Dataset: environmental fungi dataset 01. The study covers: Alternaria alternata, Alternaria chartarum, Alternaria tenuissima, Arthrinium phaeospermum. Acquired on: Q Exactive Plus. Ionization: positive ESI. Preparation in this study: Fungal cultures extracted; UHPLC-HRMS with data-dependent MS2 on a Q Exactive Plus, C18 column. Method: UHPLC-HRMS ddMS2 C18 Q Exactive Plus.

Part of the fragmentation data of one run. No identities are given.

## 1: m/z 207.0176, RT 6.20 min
(55.019,16%)  (84.947,3%)  (102.957,3%)  (115.964,100%)  (116.972,29%)  (133.975,45%)
(143.016,19%)  (156.991,9%)  (165.991,11%)  (184.002,30%)

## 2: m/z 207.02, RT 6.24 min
(55.019,21%)  (57.936,2%)  (115.964,100%)  (116.972,31%)  (129.980,2%)  (133.975,46%)
(143.016,19%)  (156.991,8%)  (165.991,7%)  (184.002,27%)

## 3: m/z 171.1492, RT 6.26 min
(55.055,9%)  (72.045,57%)  (83.086,15%)  (89.072,61%)  (94.061,3%)  (100.112,1%)
(171.149,100%)

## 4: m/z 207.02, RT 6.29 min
(55.019,21%)  (66.965,7%)  (84.946,3%)  (115.964,100%)  (116.972,26%)  (133.975,56%)
(143.016,25%)  (156.991,9%)  (165.991,9%)  (184.002,29%)

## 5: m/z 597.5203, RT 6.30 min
(70.066,89%)  (115.087,73%)  (116.071,4%)  (191.898,3%)  (305.258,5%)  (323.269,11%)
(341.280,3%)  (390.927,4%)  (400.080,3%)  (597.520,100%)

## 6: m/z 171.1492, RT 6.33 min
(55.055,8%)  (72.045,56%)  (83.086,13%)  (89.072,58%)  (92.050,1%)  (93.058,1%)
(94.061,1%)  (100.112,2%)  (171.149,100%)

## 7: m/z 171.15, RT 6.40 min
(55.055,10%)  (69.071,2%)  (72.045,60%)  (83.086,16%)  (89.072,61%)  (93.058,3%)
(94.061,4%)  (100.113,1%)  (171.149,100%)

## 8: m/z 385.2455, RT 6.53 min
(57.071,3%)  (71.086,2%)  (77.017,1%)  (84.986,3%)  (102.013,40%)  (118.974,8%)
(160.995,20%)  (273.120,28%)  (385.246,100%)

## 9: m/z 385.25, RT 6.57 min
(57.071,3%)  (59.991,1%)  (71.086,2%)  (77.017,2%)  (84.986,2%)  (102.013,38%)
(118.974,8%)  (160.995,19%)  (273.120,31%)  (385.246,100%)

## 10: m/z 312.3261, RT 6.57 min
(57.071,100%)  (60.045,6%)  (65.037,6%)  (71.086,78%)  (85.102,45%)  (119.125,6%)
(271.263,54%)  (277.717,7%)  (305.213,5%)  (312.327,41%)

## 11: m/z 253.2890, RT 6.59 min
(57.071,93%)  (71.086,100%)  (85.102,61%)  (184.889,7%)  (249.176,3%)

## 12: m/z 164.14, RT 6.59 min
(72.938,10%)  (90.948,6%)  (108.959,1%)  (113.964,24%)  (131.974,16%)  (135.104,9%)
(145.990,1%)  (149.120,4%)  (154.990,1%)  (164.144,100%)

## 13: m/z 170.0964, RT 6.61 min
(65.039,1%)  (92.050,13%)  (93.058,21%)  (128.951,3%)  (146.961,2%)  (153.069,1%)
(170.096,100%)

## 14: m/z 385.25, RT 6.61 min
(57.071,2%)  (59.991,1%)  (77.017,2%)  (102.013,35%)  (118.973,6%)  (130.967,1%)
(150.907,1%)  (160.995,19%)  (273.120,28%)  (385.245,100%)

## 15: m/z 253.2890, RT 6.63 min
(54.023,4%)  (57.071,95%)  (71.086,100%)  (83.086,4%)  (85.102,54%)  (92.057,4%)
(184.889,9%)  (216.803,4%)  (240.964,4%)

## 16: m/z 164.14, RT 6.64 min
(72.938,12%)  (90.948,5%)  (99.949,1%)  (108.958,1%)  (113.964,22%)  (131.974,16%)
(135.104,9%)  (149.120,4%)  (154.991,1%)  (164.144,100%)

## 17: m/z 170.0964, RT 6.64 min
(65.039,1%)  (92.050,13%)  (93.058,21%)  (128.951,3%)  (146.961,1%)  (153.070,1%)
(170.096,100%)

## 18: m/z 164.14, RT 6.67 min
(72.938,12%)  (90.948,5%)  (99.948,1%)  (108.959,1%)  (113.964,20%)  (131.974,14%)
(135.104,9%)  (149.120,5%)  (154.990,1%)  (164.144,100%)

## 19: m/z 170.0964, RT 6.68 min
(65.039,1%)  (92.050,13%)  (93.058,20%)  (128.951,3%)  (146.961,2%)  (152.062,1%)
(153.070,1%)  (170.096,100%)

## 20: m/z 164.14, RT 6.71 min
(55.935,1%)  (72.938,11%)  (90.948,6%)  (113.964,23%)  (131.974,14%)  (135.104,8%)
(145.990,1%)  (149.120,4%)  (154.990,2%)  (164.143,100%)

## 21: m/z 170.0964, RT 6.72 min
(65.039,1%)  (92.050,13%)  (93.058,20%)  (128.951,2%)  (146.961,2%)  (153.070,1%)
(170.096,100%)

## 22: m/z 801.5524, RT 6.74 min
(203.143,17%)  (219.174,100%)  (801.553,3%)

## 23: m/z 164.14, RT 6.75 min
(55.935,1%)  (72.938,14%)  (90.948,9%)  (113.964,25%)  (131.974,18%)  (135.104,8%)
(145.990,1%)  (149.120,4%)  (154.990,2%)  (164.143,100%)

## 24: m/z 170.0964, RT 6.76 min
(65.039,1%)  (92.050,13%)  (93.058,20%)  (128.951,2%)  (146.961,2%)  (153.070,1%)
(170.097,100%)

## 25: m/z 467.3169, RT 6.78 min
(65.958,13%)  (65.962,10%)  (343.399,3%)  (360.668,2%)  (467.317,100%)

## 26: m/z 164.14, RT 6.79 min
(72.938,15%)  (90.948,8%)  (113.964,29%)  (127.979,1%)  (131.974,21%)  (135.104,9%)
(145.990,1%)  (149.120,4%)  (154.990,2%)  (164.144,100%)

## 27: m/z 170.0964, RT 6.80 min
(55.935,1%)  (65.039,1%)  (92.050,14%)  (93.058,21%)  (128.951,3%)  (146.961,2%)
(153.070,1%)  (170.097,100%)

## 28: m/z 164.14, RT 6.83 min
(55.935,1%)  (72.938,14%)  (90.948,9%)  (108.959,1%)  (113.964,28%)  (131.974,18%)
(135.104,9%)  (149.120,4%)  (154.990,2%)  (164.144,100%)

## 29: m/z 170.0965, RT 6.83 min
(65.039,1%)  (92.050,14%)  (93.058,21%)  (128.063,1%)  (128.951,3%)  (146.961,2%)
(153.070,1%)  (170.097,100%)

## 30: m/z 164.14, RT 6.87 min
(55.935,1%)  (72.938,19%)  (90.948,9%)  (108.959,2%)  (113.964,34%)  (131.974,22%)
(135.104,10%)  (149.120,4%)  (154.990,2%)  (164.143,100%)

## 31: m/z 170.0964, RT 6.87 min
(65.039,1%)  (92.050,13%)  (93.058,21%)  (128.951,3%)  (146.961,2%)  (153.070,1%)
(170.097,100%)

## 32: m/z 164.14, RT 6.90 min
(55.935,2%)  (72.938,15%)  (90.948,8%)  (113.964,31%)  (131.974,21%)  (135.104,9%)
(145.990,2%)  (149.120,6%)  (154.990,2%)  (164.143,100%)

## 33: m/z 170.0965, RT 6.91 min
(65.039,1%)  (92.050,14%)  (93.058,21%)  (128.951,2%)  (146.961,2%)  (153.070,1%)
(170.097,100%)

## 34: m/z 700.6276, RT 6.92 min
(55.019,80%)  (67.088,17%)  (71.086,6%)  (73.029,9%)  (89.006,42%)  (115.022,30%)
(143.016,80%)  (413.309,8%)  (618.652,5%)  (683.599,100%)

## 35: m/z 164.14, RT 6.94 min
(55.935,1%)  (72.938,17%)  (90.948,9%)  (108.959,2%)  (113.964,31%)  (131.974,20%)
(135.104,8%)  (149.120,5%)  (154.991,3%)  (164.143,100%)

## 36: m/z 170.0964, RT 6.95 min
(65.039,1%)  (92.050,14%)  (93.058,21%)  (128.951,3%)  (146.961,2%)  (153.070,1%)
(170.097,100%)

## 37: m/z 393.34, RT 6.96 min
(149.024,3%)  (236.144,8%)  (250.159,14%)  (251.167,26%)  (322.253,100%)  (393.340,49%)

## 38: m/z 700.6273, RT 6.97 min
(55.019,62%)  (71.086,5%)  (89.006,44%)  (105.001,3%)  (115.022,20%)  (143.016,76%)
(374.116,4%)  (413.309,19%)  (683.602,100%)  (687.143,4%)

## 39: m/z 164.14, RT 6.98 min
(55.935,1%)  (72.938,11%)  (90.948,6%)  (99.948,1%)  (113.964,23%)  (131.974,15%)
(135.104,9%)  (149.120,4%)  (154.990,2%)  (164.143,100%)

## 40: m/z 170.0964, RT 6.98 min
(65.039,1%)  (92.050,14%)  (93.058,20%)  (128.951,2%)  (146.961,2%)  (153.070,1%)
(170.096,100%)

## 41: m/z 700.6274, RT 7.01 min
(55.019,61%)  (73.029,5%)  (89.006,51%)  (115.022,23%)  (143.016,63%)  (413.308,9%)
(564.122,4%)  (606.602,4%)  (681.283,5%)  (683.598,100%)

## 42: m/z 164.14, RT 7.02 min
(55.935,1%)  (72.938,13%)  (90.948,7%)  (108.959,1%)  (113.964,27%)  (131.975,17%)
(135.104,10%)  (149.120,4%)  (154.991,2%)  (164.144,100%)

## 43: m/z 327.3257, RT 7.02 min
(57.034,3%)  (57.071,100%)  (71.086,89%)  (85.102,57%)  (89.060,4%)  (90.977,4%)
(99.117,5%)  (113.133,3%)  (145.122,55%)

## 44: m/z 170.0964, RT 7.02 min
(65.039,1%)  (92.050,13%)  (93.058,21%)  (128.951,3%)  (146.961,2%)  (153.070,1%)
(170.097,100%)

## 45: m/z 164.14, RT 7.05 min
(72.938,13%)  (90.948,7%)  (108.959,1%)  (113.964,23%)  (131.974,15%)  (133.954,1%)
(135.104,9%)  (149.120,5%)  (154.990,2%)  (164.144,100%)

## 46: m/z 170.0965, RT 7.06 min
(55.935,1%)  (65.039,1%)  (88.969,1%)  (92.050,13%)  (93.058,20%)  (128.063,1%)
(128.951,2%)  (146.962,2%)  (153.070,1%)  (170.096,100%)

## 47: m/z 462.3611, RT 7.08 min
(55.019,79%)  (89.006,12%)  (103.056,3%)  (115.022,21%)  (143.016,100%)  (175.043,23%)
(193.053,19%)  (204.968,3%)  (413.308,19%)  (445.335,80%)

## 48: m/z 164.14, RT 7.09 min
(55.935,1%)  (72.938,9%)  (90.948,5%)  (113.964,20%)  (131.975,14%)  (134.096,1%)
(135.104,9%)  (149.120,5%)  (154.990,1%)  (164.144,100%)

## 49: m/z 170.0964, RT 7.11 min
(65.039,1%)  (92.050,13%)  (93.058,21%)  (128.951,2%)  (146.962,2%)  (153.070,1%)
(170.097,100%)

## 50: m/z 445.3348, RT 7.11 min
(55.019,73%)  (57.071,3%)  (89.006,15%)  (115.022,17%)  (143.016,100%)  (161.027,3%)
(175.042,33%)  (193.053,20%)  (413.309,26%)  (445.335,17%)

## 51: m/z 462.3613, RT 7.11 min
(55.019,85%)  (89.006,15%)  (115.022,20%)  (119.017,4%)  (143.016,95%)  (175.043,22%)
(193.053,13%)  (413.309,27%)  (445.335,100%)

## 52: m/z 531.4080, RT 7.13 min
(57.071,29%)  (58.996,8%)  (69.071,7%)  (71.086,25%)  (73.029,20%)  (77.006,11%)
(85.102,15%)  (105.001,90%)  (273.188,7%)  (531.408,100%)

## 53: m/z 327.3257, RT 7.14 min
(57.034,4%)  (57.071,83%)  (71.086,74%)  (85.066,3%)  (85.102,38%)  (90.977,5%)
(99.117,3%)  (103.076,5%)  (145.122,100%)  (158.964,3%)

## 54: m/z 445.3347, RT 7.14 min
(55.019,80%)  (73.029,3%)  (89.006,13%)  (115.022,19%)  (119.016,2%)  (143.016,100%)
(175.042,32%)  (193.053,20%)  (413.309,27%)  (445.335,15%)

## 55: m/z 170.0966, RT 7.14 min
(65.039,1%)  (92.050,14%)  (93.058,21%)  (128.951,2%)  (146.962,2%)  (153.070,1%)
(170.097,100%)

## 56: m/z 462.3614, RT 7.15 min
(55.019,90%)  (57.071,3%)  (71.086,3%)  (89.006,14%)  (115.022,25%)  (143.016,100%)
(175.043,21%)  (193.053,10%)  (413.308,21%)  (445.336,85%)

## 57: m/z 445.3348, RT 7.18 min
(55.019,77%)  (57.071,4%)  (73.029,3%)  (89.006,15%)  (115.022,20%)  (143.016,100%)
(175.042,34%)  (193.053,22%)  (413.308,28%)  (445.335,18%)

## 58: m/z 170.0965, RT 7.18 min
(65.040,1%)  (92.050,14%)  (93.058,20%)  (128.951,2%)  (146.961,2%)  (153.070,1%)
(170.097,100%)

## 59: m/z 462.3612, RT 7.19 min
(55.019,80%)  (73.029,2%)  (89.006,15%)  (115.021,26%)  (119.016,3%)  (143.016,100%)
(175.043,22%)  (193.053,14%)  (413.309,22%)  (445.335,93%)

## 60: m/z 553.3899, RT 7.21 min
(171.054,2%)  (300.846,2%)  (313.182,21%)  (446.117,2%)  (553.390,100%)

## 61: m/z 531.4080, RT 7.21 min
(57.071,27%)  (58.996,6%)  (71.086,22%)  (73.029,26%)  (77.006,11%)  (85.102,13%)
(97.102,6%)  (105.001,88%)  (345.210,5%)  (531.409,100%)

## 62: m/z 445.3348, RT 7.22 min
(55.019,73%)  (89.006,14%)  (115.022,20%)  (119.017,3%)  (143.016,100%)  (161.027,3%)
(175.042,33%)  (193.053,21%)  (413.308,27%)  (445.335,16%)

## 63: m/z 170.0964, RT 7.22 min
(65.039,1%)  (92.050,14%)  (93.058,22%)  (128.951,2%)  (146.962,2%)  (153.070,1%)
(170.097,100%)

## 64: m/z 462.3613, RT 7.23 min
(55.019,87%)  (89.006,17%)  (115.021,18%)  (143.016,100%)  (175.043,20%)  (193.053,16%)
(413.308,20%)  (445.335,78%)

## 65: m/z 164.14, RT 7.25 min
(72.938,8%)  (90.948,4%)  (99.949,1%)  (113.964,14%)  (131.974,10%)  (135.104,10%)
(149.120,4%)  (154.990,1%)  (164.144,100%)

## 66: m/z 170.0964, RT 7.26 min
(65.039,1%)  (92.050,13%)  (93.058,21%)  (128.951,1%)  (146.961,1%)  (152.062,1%)
(153.070,1%)  (170.097,100%)

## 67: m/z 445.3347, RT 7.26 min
(55.019,82%)  (89.006,13%)  (115.022,21%)  (143.016,100%)  (161.027,2%)  (175.042,31%)
(193.053,16%)  (413.308,24%)  (445.337,13%)

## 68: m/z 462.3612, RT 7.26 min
(55.019,72%)  (89.006,13%)  (115.022,19%)  (143.016,100%)  (175.043,18%)  (193.053,15%)
(413.308,19%)  (445.335,80%)

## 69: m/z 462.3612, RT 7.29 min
(55.019,89%)  (89.006,15%)  (115.021,24%)  (119.016,4%)  (143.016,100%)  (175.042,20%)
(193.053,14%)  (413.308,25%)  (445.277,4%)  (445.335,84%)

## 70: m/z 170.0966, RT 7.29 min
(59.061,1%)  (65.039,1%)  (92.050,13%)  (93.058,21%)  (98.072,1%)  (124.087,1%)
(128.951,1%)  (146.961,1%)  (153.070,1%)  (170.097,100%)

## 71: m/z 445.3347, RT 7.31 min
(55.019,77%)  (57.071,2%)  (89.006,14%)  (115.022,17%)  (143.016,100%)  (161.027,2%)
(175.042,32%)  (193.053,15%)  (413.309,31%)  (445.334,15%)

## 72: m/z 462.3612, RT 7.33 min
(55.019,69%)  (89.006,15%)  (115.022,19%)  (119.016,3%)  (143.016,100%)  (175.043,22%)
(193.053,17%)  (413.308,23%)  (441.275,2%)  (445.335,82%)

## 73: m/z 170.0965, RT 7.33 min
(65.039,1%)  (92.050,12%)  (93.058,20%)  (128.951,2%)  (146.962,1%)  (153.069,1%)
(170.097,100%)

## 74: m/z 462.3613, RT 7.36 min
(55.019,85%)  (89.006,17%)  (115.021,24%)  (119.017,4%)  (143.016,100%)  (175.043,24%)
(193.053,15%)  (413.308,29%)  (422.111,3%)  (445.335,97%)

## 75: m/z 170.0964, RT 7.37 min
(65.039,1%)  (92.050,12%)  (93.058,20%)  (124.087,1%)  (128.951,1%)  (146.961,1%)
(153.070,1%)  (170.096,100%)

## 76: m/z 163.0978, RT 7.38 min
(54.035,60%)  (73.066,7%)  (81.045,49%)  (82.053,78%)  (89.060,11%)  (95.061,8%)
(122.072,64%)  (123.080,53%)  (136.087,29%)  (163.098,100%)

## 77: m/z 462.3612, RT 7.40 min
(55.019,71%)  (89.006,11%)  (115.021,22%)  (143.016,100%)  (175.043,16%)  (193.054,11%)
(246.928,3%)  (403.700,3%)  (413.309,19%)  (445.335,67%)

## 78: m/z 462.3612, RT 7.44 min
(55.019,91%)  (89.006,21%)  (115.022,25%)  (143.016,100%)  (175.043,22%)  (187.075,5%)
(193.053,6%)  (301.365,5%)  (413.308,31%)  (445.335,97%)

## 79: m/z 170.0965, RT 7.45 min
(65.039,1%)  (92.050,12%)  (93.058,19%)  (128.951,1%)  (146.962,1%)  (153.070,1%)
(170.097,100%)

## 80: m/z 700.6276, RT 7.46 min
(55.019,83%)  (73.029,3%)  (89.006,48%)  (105.001,4%)  (115.022,25%)  (143.016,75%)
(413.309,15%)  (424.217,3%)  (683.488,5%)  (683.601,100%)

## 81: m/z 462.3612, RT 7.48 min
(55.019,71%)  (89.006,8%)  (115.021,16%)  (116.895,4%)  (143.016,100%)  (175.042,22%)
(193.053,9%)  (253.259,4%)  (413.308,23%)  (445.335,84%)

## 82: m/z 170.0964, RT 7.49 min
(65.039,1%)  (83.061,1%)  (92.050,14%)  (93.058,21%)  (124.087,1%)  (128.951,1%)
(146.961,1%)  (153.070,1%)  (170.097,100%)

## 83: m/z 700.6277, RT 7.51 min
(55.019,76%)  (57.071,5%)  (73.029,5%)  (89.006,53%)  (105.001,4%)  (115.022,28%)
(143.016,70%)  (381.039,3%)  (413.308,18%)  (683.600,100%)

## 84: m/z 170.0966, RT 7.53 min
(65.039,1%)  (92.050,14%)  (93.058,22%)  (128.951,1%)  (146.961,1%)  (152.062,1%)
(153.070,1%)  (170.097,100%)

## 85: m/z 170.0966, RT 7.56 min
(65.039,1%)  (92.050,13%)  (93.058,21%)  (128.951,1%)  (146.962,1%)  (152.063,1%)
(153.070,1%)  (170.097,100%)

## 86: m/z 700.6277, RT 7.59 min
(55.019,67%)  (57.071,4%)  (71.086,4%)  (73.029,5%)  (89.006,51%)  (115.021,25%)
(143.016,61%)  (161.027,4%)  (413.310,18%)  (683.601,100%)

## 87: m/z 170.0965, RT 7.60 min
(65.039,1%)  (92.050,12%)  (93.058,19%)  (128.951,1%)  (146.961,1%)  (152.062,1%)
(153.070,1%)  (170.097,100%)

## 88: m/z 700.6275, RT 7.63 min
(55.019,74%)  (61.012,4%)  (73.029,9%)  (89.006,36%)  (105.001,5%)  (115.022,27%)
(120.967,4%)  (143.016,74%)  (413.308,17%)  (683.601,100%)

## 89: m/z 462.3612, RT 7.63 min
(55.019,67%)  (89.006,8%)  (89.109,7%)  (115.022,9%)  (143.016,100%)  (175.043,24%)
(193.054,6%)  (413.311,36%)  (413.363,5%)  (445.334,82%)

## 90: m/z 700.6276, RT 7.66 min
(55.019,76%)  (57.071,10%)  (89.006,44%)  (105.001,11%)  (115.022,21%)  (120.966,5%)
(143.016,72%)  (164.008,10%)  (413.309,14%)  (683.601,100%)

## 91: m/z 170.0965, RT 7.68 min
(65.039,1%)  (92.050,12%)  (93.058,18%)  (124.087,1%)  (128.951,1%)  (146.962,1%)
(153.070,1%)  (170.096,100%)

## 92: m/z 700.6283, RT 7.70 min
(55.019,91%)  (57.071,6%)  (73.029,9%)  (89.006,63%)  (115.022,30%)  (120.966,5%)
(143.016,72%)  (413.309,14%)  (683.488,4%)  (683.600,100%)

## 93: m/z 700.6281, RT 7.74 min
(55.019,76%)  (73.029,11%)  (89.006,50%)  (115.022,33%)  (120.966,6%)  (143.016,70%)
(161.027,5%)  (164.008,10%)  (413.308,14%)  (683.601,100%)

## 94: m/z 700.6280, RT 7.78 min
(55.019,90%)  (57.071,6%)  (71.086,5%)  (89.006,56%)  (105.001,5%)  (115.021,26%)
(120.966,11%)  (143.016,72%)  (413.308,16%)  (683.601,100%)

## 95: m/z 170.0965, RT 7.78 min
(65.039,1%)  (83.050,1%)  (92.050,15%)  (93.058,22%)  (98.072,1%)  (128.951,1%)
(146.961,1%)  (153.070,1%)  (170.096,100%)

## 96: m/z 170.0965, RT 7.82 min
(65.039,1%)  (92.050,14%)  (93.058,21%)  (128.951,1%)  (146.961,1%)  (152.062,1%)
(153.070,2%)  (170.097,100%)

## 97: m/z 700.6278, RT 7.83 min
(55.019,57%)  (89.006,38%)  (105.001,9%)  (115.022,20%)  (120.966,9%)  (143.016,55%)
(164.008,9%)  (413.309,14%)  (537.483,5%)  (683.601,100%)

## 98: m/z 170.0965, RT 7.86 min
(65.039,1%)  (92.050,14%)  (93.058,22%)  (128.951,2%)  (146.961,2%)  (153.070,1%)
(170.097,100%)

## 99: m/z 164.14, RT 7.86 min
(72.938,7%)  (90.948,4%)  (113.964,13%)  (131.974,9%)  (135.104,10%)  (149.120,4%)
(154.991,1%)  (164.144,100%)

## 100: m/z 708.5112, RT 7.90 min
(57.071,21%)  (251.048,5%)  (327.078,48%)  (383.142,3%)  (439.203,10%)  (495.266,64%)
(551.328,33%)  (607.392,12%)  (663.453,29%)  (708.513,100%)
